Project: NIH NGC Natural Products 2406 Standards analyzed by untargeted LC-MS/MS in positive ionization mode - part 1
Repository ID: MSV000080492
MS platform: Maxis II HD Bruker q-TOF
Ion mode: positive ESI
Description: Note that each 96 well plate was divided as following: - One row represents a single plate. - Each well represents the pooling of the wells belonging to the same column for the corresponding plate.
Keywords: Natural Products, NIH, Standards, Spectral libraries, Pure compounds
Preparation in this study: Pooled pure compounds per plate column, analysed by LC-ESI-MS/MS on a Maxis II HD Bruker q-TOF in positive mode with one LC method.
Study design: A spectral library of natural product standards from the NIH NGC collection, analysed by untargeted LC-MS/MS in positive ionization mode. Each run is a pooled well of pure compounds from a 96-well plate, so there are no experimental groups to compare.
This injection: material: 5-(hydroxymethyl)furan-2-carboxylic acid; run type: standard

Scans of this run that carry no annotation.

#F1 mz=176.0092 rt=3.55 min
95.0089 / 100, 104.0132 / 44, 116.0037 / 30, 86.0051 / 29, 106.9978 / 20, 105.0171 / 15, 86.9950 / 14, 125.0120 / 9, 116.9944 / 7, 77.9903 / 6, 126.0059 / 5, 117.1202 / 5, 79.0222 / 5, 146.0059 / 4, 76.9960 / 3, 94.9849 / 2

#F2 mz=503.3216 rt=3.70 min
389.2873 / 100, 79.0198 / 59, 407.2945 / 23, 251.1407 / 16, 261.1630 / 15, 183.1150 / 14, 250.1406 / 13, 390.2891 / 10, 408.2892 / 9, 83.0853 / 9, 249.1239 / 8, 263.1975 / 8, 275.1974 / 7, 158.1077 / 7, 362.2969 / 6, 134.9633 / 5, 278.1725 / 5, 233.1454 / 5, 209.1243 / 5, 221.1357 / 5, 472.2262 / 5, 290.2004 / 5

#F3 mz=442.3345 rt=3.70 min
389.2820 / 100, 407.2927 / 36, 390.2883 / 24, 183.1178 / 21, 361.2899 / 16, 408.2945 / 15, 250.1348 / 14, 157.1011 / 11, 261.1621 / 9, 249.1286 / 8, 277.1603 / 8, 209.1328 / 8, 365.2898 / 6, 250.9259 / 6, 184.1212 / 6, 195.1158 / 5, 211.1155 / 5, 207.1130 / 5, 251.1381 / 5, 347.2460 / 5, 234.1332 / 5, 93.0685 / 5

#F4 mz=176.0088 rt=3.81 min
95.0089 / 100, 104.0140 / 48, 86.0006 / 13, 97.0062 / 11, 116.0064 / 10, 95.9875 / 9, 86.9942 / 8, 107.9877 / 8, 79.0202 / 6, 76.9982 / 5, 77.9885 / 5, 118.9709 / 5, 95.0933 / 4, 95.0685 / 3, 99.0044 / 3, 95.9109 / 3

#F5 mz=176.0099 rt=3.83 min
95.0074 / 100, 125.0111 / 77, 86.0044 / 76, 104.0109 / 56, 116.0055 / 54, 146.0083 / 31, 116.9962 / 23, 77.9866 / 20, 76.9996 / 19, 86.9922 / 14, 110.1282 / 13, 96.0066 / 12, 107.0004 / 9, 107.9889 / 9, 137.9311 / 7, 118.0619 / 7, 105.0115 / 6, 109.0244 / 6, 96.9597 / 5

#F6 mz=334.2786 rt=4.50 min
256.2653 / 100, 79.0211 / 30, 257.2718 / 13, 102.0915 / 5, 103.0994 / 4

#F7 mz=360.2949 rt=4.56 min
79.0205 / 100, 282.2799 / 75, 135.1180 / 18, 247.2449 / 14, 265.2535 / 9, 283.2832 / 9, 83.0851 / 9, 149.1342 / 8, 128.1065 / 7, 93.0692 / 7, 109.1023 / 7, 80.0247 / 7, 114.0893 / 6, 125.1006 / 6, 205.2045 / 6, 240.2635 / 6, 107.0849 / 5, 139.1127 / 5, 163.1463 / 5, 111.1181 / 5, 95.0880 / 5, 167.1813 / 5

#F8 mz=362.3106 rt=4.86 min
284.2964 / 100, 79.0202 / 21, 285.2973 / 15, 270.8874 / 2

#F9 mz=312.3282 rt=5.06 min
312.3317 / 100, 88.0751 / 34, 145.0676 / 12, 271.3272 / 9, 210.0710 / 7, 213.1460 / 6, 143.0803 / 6, 89.0760 / 6

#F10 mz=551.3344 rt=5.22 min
361.1930 / 100, 473.3187 / 86, 417.2548 / 61, 305.1278 / 59, 249.0669 / 50, 250.0716 / 15, 418.2591 / 14, 362.1973 / 11, 306.1323 / 11, 474.3169 / 7, 173.0362 / 5, 147.1132 / 5, 229.1013 / 3, 226.2753 / 3, 91.0529 / 3, 472.0229 / 3, 324.9923 / 3, 363.1956 / 3, 89.0585 / 3, 244.1182 / 3, 362.1645 / 2, 140.0760 / 2

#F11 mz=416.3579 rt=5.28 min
79.0191 / 100, 338.3415 / 49, 321.3156 / 19, 339.3452 / 17, 107.0883 / 10, 240.2328 / 9, 97.0976 / 9, 247.2393 / 9, 100.0800 / 6, 303.3071 / 6, 119.0607 / 6, 156.1423 / 6, 226.2096 / 6, 114.0955 / 5, 139.1105 / 5, 88.0731 / 4, 221.2260 / 4, 113.1345 / 4, 310.0801 / 4, 338.2553 / 4, 96.0923 / 4, 191.1751 / 3

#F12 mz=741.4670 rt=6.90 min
495.2702 / 100, 663.4583 / 100, 439.2075 / 67, 551.3331 / 59, 607.3981 / 55, 664.4638 / 41, 496.2718 / 36, 383.1441 / 35, 608.4043 / 22, 440.2060 / 21, 327.0792 / 17, 552.3337 / 15, 663.3949 / 8, 147.1167 / 8, 251.0448 / 6, 495.2070 / 6, 384.1503 / 5, 363.1776 / 5, 685.4419 / 5, 609.4059 / 4, 307.1110 / 4, 497.2674 / 3
